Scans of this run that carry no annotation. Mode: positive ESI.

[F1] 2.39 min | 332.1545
181.051/27, 167.072/75, 150.064/56, 149.061/1000, 137.062/102, 105.035/188.

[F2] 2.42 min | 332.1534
303.146/66, 219.057/24, 215.023/21, 181.053/27, 167.072/48, 150.066/101, 149.061/1000, 137.060/23, 106.037/25, 105.034/229.

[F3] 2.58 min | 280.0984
280.099/29, 214.121/33, 213.117/199, 206.045/34, 205.049/55, 204.047/655, 188.032/11, 187.037/16, 186.036/141, 158.010/16, 157.016/38, 156.014/473, 125.091/85, 125.074/43, 124.088/1000, 123.081/23, 122.072/82, 120.056/23, 110.061/53, 109.048/48, 108.045/528, 107.062/21, 95.061/34, 93.055/31, 92.050/295, 80.049/15, 65.039/11.

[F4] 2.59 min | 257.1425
165.096/89, 163.079/59, 149.064/51, 138.066/131, 137.061/1000, 133.066/368, 122.039/116, 105.070/360.

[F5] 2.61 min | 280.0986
280.098/25, 214.120/30, 213.117/205, 206.043/25, 205.049/52, 204.047/597, 196.092/13, 187.038/11, 186.036/139, 158.010/20, 157.017/36, 156.014/493, 125.091/86, 125.074/38, 124.088/1000, 123.080/39, 122.073/88, 120.056/25, 110.061/65, 109.049/43, 108.046/590, 107.061/20, 96.068/13, 95.061/39, 93.055/36, 92.050/310, 80.050/13, 65.039/11.

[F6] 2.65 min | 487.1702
319.085/22, 303.074/95, 302.082/176, 301.077/1000, 251.126/28, 226.034/37, 210.084/62, 209.083/358.

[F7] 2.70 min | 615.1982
409.188/64, 339.116/22, 338.113/279, 337.167/23, 337.111/1000, 301.079/142, 283.120/30.

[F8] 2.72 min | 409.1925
409.194/1000, 407.193/203, 392.203/89, 391.200/426, 261.065/51, 124.039/37.

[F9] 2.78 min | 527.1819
527.182/1000, 467.163/64, 465.178/153, 383.132/56, 338.120/44, 337.113/55, 329.090/146, 283.155/165, 281.139/52, 267.118/43, 220.075/123.

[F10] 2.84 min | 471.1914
471.193/1000, 469.171/48, 441.165/37, 283.157/76, 281.145/40, 277.114/62, 267.064/36, 261.114/172, 259.083/100, 235.095/94, 234.089/384, 233.085/77, 232.075/53, 219.069/39, 185.044/113, 181.055/96, 167.075/43, 96.020/33.

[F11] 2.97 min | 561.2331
406.156/11, 405.151/45, 391.137/10, 389.146/28, 388.144/178, 387.140/1000, 267.080/21, 251.071/13, 250.074/39, 249.070/636, 232.063/29, 231.059/365, 213.047/77.

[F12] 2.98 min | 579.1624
577.210/33, 409.103/77, 405.114/105, 404.116/159, 403.113/1000, 402.106/57, 387.146/26, 386.108/60, 385.101/214, 384.095/89, 366.149/38, 365.137/28, 338.113/41, 337.111/201, 325.168/26, 289.076/26, 288.061/29, 287.060/90, 271.123/31, 271.067/29, 267.162/47, 266.048/27, 265.044/206, 249.065/32, 249.037/31, 248.037/53, 247.031/533, 230.027/26, 229.020/36, 181.051/26, 167.036/26, 163.043/52, 139.045/48, 135.045/28, 127.041/56, 123.044/77.

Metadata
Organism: Homo sapiens
MS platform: maXis
Preparation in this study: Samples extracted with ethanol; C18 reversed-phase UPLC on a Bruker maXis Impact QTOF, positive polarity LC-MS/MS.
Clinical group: healthy late preterm infant
Method: C18 RP-UPLC maXis Impact positive mode
Material: skin swab
Tags: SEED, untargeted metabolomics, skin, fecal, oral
